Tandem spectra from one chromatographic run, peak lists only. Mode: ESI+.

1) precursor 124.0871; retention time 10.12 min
strong (>30%): 124.087
weak (<5%): 83.061

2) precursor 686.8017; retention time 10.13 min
strong (>30%): 686.805
medium (5-30%): 684.451 684.484 186.129 685.147 87.043 233.169 99.083 117.091 255.148 684.813 267.181 683.463 351.225 305.862 81.028 305.206 684.993 133.087 287.194 680.158 392.654 679.468
weak (<5%): 244.165 215.142 505.327

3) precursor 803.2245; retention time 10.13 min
strong (>30%): 803.219 800.553 800.890
medium (5-30%): 801.230 801.569 87.043 784.215 233.175 795.574 783.866 81.028 487.323 800.026 337.107 783.524 175.134 331.206 799.924 203.133 799.563 117.094 343.913
weak (<5%): 583.396 737.498 784.527 438.287 481.307 799.887

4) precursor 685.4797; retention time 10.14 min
strong (>30%): 683.446 365.138 117.091 233.173 214.147 215.149 87.042 447.333 679.954 115.076 273.193 429.287 175.129 244.163 247.821 331.223 574.712
medium (5-30%): 565.384 599.250 648.381 245.157

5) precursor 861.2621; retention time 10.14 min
strong (>30%): 861.258 859.605
medium (5-30%): 859.271 858.596 857.621 858.925 87.042 737.509 802.525 803.567 343.218 802.875 117.089 612.922 802.933 175.133 331.240 641.447 857.539 337.102 383.253 784.226 81.031 803.229 853.575 366.137 821.974 821.295

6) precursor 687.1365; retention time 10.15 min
strong (>30%): 687.135 685.436
medium (5-30%): 685.139 117.090 175.131 186.123 684.807 684.459 273.185
weak (<5%): 679.468 233.173 244.165 685.327 363.916 267.169 215.143 389.251 390.244 586.901

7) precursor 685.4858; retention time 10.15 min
strong (>30%): 117.090 99.079 215.151 81.030 87.043 683.023 200.121 175.136 338.100 233.184 658.418 342.926 291.217 527.390 193.098 364.246 216.922 305.864 682.127 682.718

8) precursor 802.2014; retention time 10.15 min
strong (>30%): 802.210
medium (5-30%): 800.545 799.580 799.523 117.090 679.458 783.871 287.195 338.109 799.229 554.872 467.308 175.129 291.219 200.116 247.832 295.861 798.893
weak (<5%): 438.278 744.847 408.771 787.219

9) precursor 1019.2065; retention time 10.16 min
strong (>30%): 1019.206 1017.685
medium (5-30%): 1015.716 1016.715 1015.203 1016.220 1017.238 995.170 87.044 337.100 495.837 852.360
weak (<5%): 686.418 931.112 1015.129 895.089 996.174 848.399 886.959 988.624 256.172 361.248 965.661 995.680 273.060 365.126 462.162 990.327

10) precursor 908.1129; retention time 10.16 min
strong (>30%): 908.118 905.137 905.624
medium (5-30%): 906.123 884.613 904.130 905.764 904.654 905.568 885.101 337.103 855.613 226.945 203.122 904.851 117.096 836.195 87.042 903.620 455.424 235.166 735.491 799.553 856.076 115.082 884.431 162.995 687.140

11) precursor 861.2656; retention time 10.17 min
strong (>30%): 861.260 859.269
medium (5-30%): 859.613 858.934 802.878 803.208 858.598 858.271 87.043 857.601 856.633 99.084 803.559 365.133 853.599 244.178 115.073 858.084 777.524 206.145 489.306 563.409 389.249 603.398 691.461 858.348 859.678 237.006

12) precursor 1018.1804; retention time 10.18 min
strong (>30%): 1018.186
medium (5-30%): 1015.718 1015.209 1016.211 87.045 994.684 175.135 550.134 937.145 965.666 226.958
weak (<5%): 427.297 995.193 995.666 1016.392 1014.474 329.166 1016.116 243.153 430.290 1016.610 261.163 316.716 941.884 337.100 244.174 258.167 960.143

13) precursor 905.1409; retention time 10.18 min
strong (>30%): 902.607 902.104 901.597 903.111 903.612 884.603 905.141
medium (5-30%): 885.117 337.108 99.080 87.042 157.120 821.559 901.286 802.513 587.547 650.687 903.552 902.979 595.384 902.281 873.061 215.168 885.621 177.122 864.599 713.425 742.478

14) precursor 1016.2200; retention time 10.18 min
strong (>30%): 1016.219 995.185 994.676 203.129 99.077 87.044 117.096 1013.218
medium (5-30%): 996.181 1012.732 995.678 512.956 671.386 545.899 1013.731 337.091 1012.691 385.238 931.630 417.248 891.882 679.311 890.463 234.173 1012.146 136.916 178.121 994.006

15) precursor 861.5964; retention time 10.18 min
strong (>30%): 861.593 859.949 859.610 859.274
medium (5-30%): 858.925 858.593 803.556 803.236 117.092 802.892 802.201 783.863 175.135 371.238 817.563 641.438 679.477 534.177 803.187 679.457 409.277 728.940 729.006 337.129 554.381 310.708 612.957 81.034

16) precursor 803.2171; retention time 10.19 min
strong (>30%): 803.219 801.226
medium (5-30%): 801.559 800.882 800.548 87.044 117.090
weak (<5%): 799.532 496.327 799.225 583.391 203.125 553.865 554.871 795.532 679.461 801.037 200.121 302.703 787.529 99.079 409.273 796.554 750.189 799.915 233.175

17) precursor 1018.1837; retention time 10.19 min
strong (>30%): 1018.183
medium (5-30%): 1016.218 1015.703 87.044 1015.203 995.177 994.675
weak (<5%): 931.638 995.694 175.130 203.131 982.834 996.194 345.214 907.618 757.518 1015.366 930.606 993.057 1014.790 244.163 200.958 291.215 377.283 661.441 931.129 102.051 976.187

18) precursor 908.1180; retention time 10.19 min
strong (>30%): 908.121
medium (5-30%): 906.145 905.134 905.637 157.125 885.104 884.614 863.575 226.949 904.100 337.101
weak (<5%): 117.089 873.614 905.762 885.620 235.162 903.646 643.416 184.889 430.920 863.466 214.033 841.406 904.646 87.046 738.858 851.999 273.191

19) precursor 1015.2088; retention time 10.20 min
strong (>30%): 1015.201 87.044
medium (5-30%): 175.134 995.172 995.701 994.684 1012.716 966.160 767.838 851.566 853.571 989.453 273.191 203.053 1001.017 971.660 856.235 1011.195 166.127 233.179 1013.706 157.121 274.189 667.361 975.770 241.107 803.233 929.694

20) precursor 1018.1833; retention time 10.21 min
strong (>30%): 1018.185 1015.709
medium (5-30%): 1016.204 1015.205 995.177 87.044
weak (<5%): 994.682 117.089 995.690 1014.235 203.127 81.031 338.110 255.155 337.106 931.094 1013.754 1013.674 707.448 849.141

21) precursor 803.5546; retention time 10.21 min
strong (>30%): 803.558 801.579
medium (5-30%): 800.881 801.229 801.901 117.090 87.044 800.544 438.291 99.082 679.468 389.254 801.979 525.353 583.400 680.465 800.711 795.906 800.128 784.215
weak (<5%): 787.205 354.233 801.112 795.542 801.682 447.291 583.892 737.506

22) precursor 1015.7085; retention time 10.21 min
strong (>30%): 1015.713 87.043
medium (5-30%): 1013.231 117.092 994.675 81.030 1013.742 727.489 995.712 995.198 1012.723 1013.180 981.351 226.953 394.874 175.136 866.921 976.179 215.145 880.550 996.181 203.130 719.530 621.400 297.201 318.179 545.110 966.145

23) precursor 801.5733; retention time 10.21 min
strong (>30%): 87.044 799.519 799.578 799.226 798.898
medium (5-30%): 796.551 81.031 506.348 467.313 157.117 233.170 203.134 363.918 409.268 621.410 175.132 244.163 325.217 798.799 525.851 795.545

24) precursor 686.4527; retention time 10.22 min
strong (>30%): 686.454
medium (5-30%): 684.805 684.469 87.044 200.122 186.125 117.090
weak (<5%): 81.033 679.475 683.426 175.135 229.137 670.779 302.209 101.100 684.408 286.856 203.125 244.168 233.177 99.080 683.949 247.827 360.243

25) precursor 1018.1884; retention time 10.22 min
strong (>30%): 1018.186
medium (5-30%): 1015.711 1015.211 1016.216 87.043 995.194
weak (<5%): 117.091 995.680 265.805 994.684 996.199 1016.043 261.168 1015.529 533.311 989.402 313.198 186.121 417.247 965.637 1016.362 142.822 319.212 203.130 603.406 1014.805 1015.632 81.033

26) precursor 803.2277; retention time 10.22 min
strong (>30%): 803.222
medium (5-30%): 801.227 801.570 800.900 800.553 117.093
weak (<5%): 99.082 115.076 796.561 233.173 799.525 447.293 800.259 342.223 612.418 799.638 800.465 679.460 175.137 487.329 737.510 505.345 157.118 351.220 383.262 81.031 496.314 100.085

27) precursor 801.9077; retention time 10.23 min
strong (>30%): 801.901 582.404 389.253 117.092 799.240
medium (5-30%): 554.365 99.081 438.292 799.518 438.796 447.294 795.906 157.122 783.547 679.463 612.427 215.148 87.044 526.361 233.177 795.544 621.392 175.135

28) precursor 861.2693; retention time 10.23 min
strong (>30%): 861.262
medium (5-30%): 859.269 802.891 803.227 858.914 859.599 803.903 802.204 802.553 803.554 87.044 858.072 505.333 175.135 857.646 229.135 337.105 858.603
weak (<5%): 495.328 438.300 853.592 487.853 728.985 822.973 845.590 267.188 467.805 641.437

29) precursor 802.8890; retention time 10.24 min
strong (>30%): 802.882
medium (5-30%): 801.231 800.893 800.558 87.044 117.091 325.222 175.131 438.285
weak (<5%): 267.180 233.175 447.301 554.370 81.030 380.248 795.548 186.125 799.925 525.333 583.890 496.852 313.197 800.058 796.894 99.079 286.860 235.164 799.566

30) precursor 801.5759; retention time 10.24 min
strong (>30%): 801.570 795.552 101.098 87.043 799.536 737.503 117.090 799.581 467.311
medium (5-30%): 325.220 389.249 783.204 799.899 503.310 612.417 690.460 798.900 800.037 554.371 744.482 447.290 799.239 487.338 786.867

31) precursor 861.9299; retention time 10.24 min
strong (>30%): 861.940 859.611 859.955 860.265
medium (5-30%): 467.313 858.933 859.277 99.080 803.226 858.077 81.032 802.883 795.547 157.121 447.289 859.429 584.404 555.378 582.893 117.088 215.143 467.797 857.954 389.254 771.500 803.551 859.737 842.249

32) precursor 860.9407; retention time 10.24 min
strong (>30%): 860.929
medium (5-30%): 803.226 859.264 858.596 802.885 525.345 858.960 447.289 101.094 679.476 803.556 186.125 496.328 641.943 81.028 858.077 858.916 622.424 670.903 802.526 802.198 190.908 845.246
weak (<5%): 857.972 175.133 525.853 554.367 641.421

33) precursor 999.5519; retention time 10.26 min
strong (>30%): 337.104
medium (5-30%): 338.109 685.436 686.440

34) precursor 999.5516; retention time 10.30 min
strong (>30%): 337.105
medium (5-30%): 685.439 338.108 686.444

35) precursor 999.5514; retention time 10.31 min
strong (>30%): 337.105
medium (5-30%): 338.107 685.437 339.112 686.444

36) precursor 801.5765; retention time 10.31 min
strong (>30%): 801.569
medium (5-30%): 117.092 795.554 331.235 438.296 525.853 467.305 612.920 583.393 305.873 799.561 233.179 371.245 737.510 525.350 363.920 447.291 363.901 737.484 787.191 796.227 302.219 799.915 99.081 344.893 186.124 116.078 229.144

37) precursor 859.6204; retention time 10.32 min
strong (>30%): 803.218 802.891 803.551 496.334 857.573 233.175 583.397 803.908
medium (5-30%): 409.261 857.629 853.935 853.626 115.073 670.457 803.606 857.971 832.705 680.487 447.299 853.582 458.313 795.523 554.869 737.503 117.098 641.441 699.483 837.183

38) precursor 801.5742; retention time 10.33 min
strong (>30%): 801.577
medium (5-30%): 325.217 175.134 186.126 795.559 679.460 273.191 496.334 117.090 438.289 799.928 505.337 799.526 233.175 737.521 554.364 87.044 583.407 466.664 563.381 389.252 438.793 99.078

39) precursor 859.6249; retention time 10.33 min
strong (>30%): 803.223 803.545 737.508 803.898 795.549 505.337 802.893 857.962 857.624 157.102 87.044 853.586 563.393 389.250 215.149 857.264 583.903 699.474 855.581 496.809 467.309 314.151 612.411 496.328 554.893 308.740 447.286 641.965

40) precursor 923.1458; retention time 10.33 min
strong (>30%): 923.145 921.609
medium (5-30%): 920.670 87.044 919.638 919.978 261.109 918.963 919.340 685.432 919.296 686.450 576.893 226.944 677.981 215.142 337.109 789.942 921.174 366.135 607.136 919.393 851.358 264.183 860.433 902.137 261.264 801.788

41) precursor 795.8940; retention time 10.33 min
strong (>30%): 793.495 737.512
medium (5-30%): 99.080 438.293 157.104 389.254 175.133 792.524 467.315 117.089 496.331 792.041 264.191 679.459 380.248 793.142 360.251 525.354 233.178 273.188 583.894 81.029 206.143 235.162 621.420 554.385 81.071 342.231

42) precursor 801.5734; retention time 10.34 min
strong (>30%): 801.572
medium (5-30%): 795.547 799.582 175.132 99.081 325.226 525.358 87.044 363.914 554.370 389.251 583.397 305.871 497.335 545.367 799.920 677.447 796.911 796.554 496.362 563.373 641.439 800.036 798.557

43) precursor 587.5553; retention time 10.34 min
strong (>30%): 587.550
medium (5-30%): 337.100 216.929 267.175
weak (<5%): 567.854 453.286 553.854 184.980 353.167 382.966 171.108 244.032 416.013 500.999 143.024 192.999 331.867 473.161 585.373 224.862 282.271 416.932 585.944 452.848 521.985 546.956 585.270 172.980

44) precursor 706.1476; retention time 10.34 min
strong (>30%): 365.135 704.468 706.148
medium (5-30%): 366.136 337.105 687.142 686.802 703.500 367.140 703.429 703.804 226.950 583.406 702.484 186.125
weak (<5%): 85.985 261.138 293.215 655.031 157.004 248.167 429.362 493.319 660.300 293.712 315.209 110.069 365.743

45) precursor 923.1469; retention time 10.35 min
strong (>30%): 923.149
medium (5-30%): 919.634 919.302 920.671 685.438 921.624 920.167 918.964 921.170 337.099 918.623 311.238 886.048 919.230 920.327 842.259 261.128 87.045 115.077 177.119 445.283 745.553 686.431 883.113 445.475 920.792 81.071 400.232

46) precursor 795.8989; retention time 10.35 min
strong (>30%): 793.495 496.334 117.089 467.310 505.338
medium (5-30%): 87.045 389.253 99.079 554.371 115.075 157.105 157.122 563.374 583.390 792.036 737.511 175.134 409.263 421.962 641.428 409.763 233.176 325.221 337.102 690.957 747.489 420.290 344.902

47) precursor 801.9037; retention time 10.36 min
strong (>30%): 801.903 795.554
medium (5-30%): 496.330 525.351 409.271 175.135 467.306 799.590 389.248 737.511 117.090 679.451 799.917 305.874 87.043 99.079 621.418 612.413 101.095 81.032 157.104 796.537 200.123 383.261 421.953

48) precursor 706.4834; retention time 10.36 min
strong (>30%): 365.137 706.484
medium (5-30%): 366.138 704.975 87.043 704.477 117.087 495.263 687.155 704.875 226.948 563.380 704.626 439.194 704.851
weak (<5%): 158.127 651.772 389.270 411.367 337.111 280.167

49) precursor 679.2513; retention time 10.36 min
strong (>30%): 365.135 337.103 677.408
medium (5-30%): 366.137 663.457 495.262 338.105 551.326 439.198 664.448 367.139 87.044
weak (<5%): 383.133 631.404 607.375 496.267 573.368 327.074 608.392

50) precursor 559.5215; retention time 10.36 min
strong (>30%): 557.380 87.046 158.965 337.103 515.318 521.037 399.236 268.958 226.955 525.052 179.796 552.703 87.030 89.055 519.001 107.959 224.941 284.961
medium (5-30%): 417.231 220.926 233.150 557.099 223.919 226.826 366.136 222.043 261.172 291.075

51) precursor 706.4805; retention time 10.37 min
strong (>30%): 365.134 706.477 704.483
medium (5-30%): 366.138 704.145 87.042 337.104 704.971 703.828 117.090 81.032 276.842 186.125 686.812 703.501 417.244 687.469 698.630 190.986 229.140 258.163 676.421 101.098
weak (<5%): 487.980 287.687 383.351 591.366 200.119

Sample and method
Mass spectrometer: maXis
Study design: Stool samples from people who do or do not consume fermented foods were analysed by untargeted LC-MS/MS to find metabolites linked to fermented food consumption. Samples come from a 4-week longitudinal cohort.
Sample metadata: run type: blank
Study: Danone fermentation study
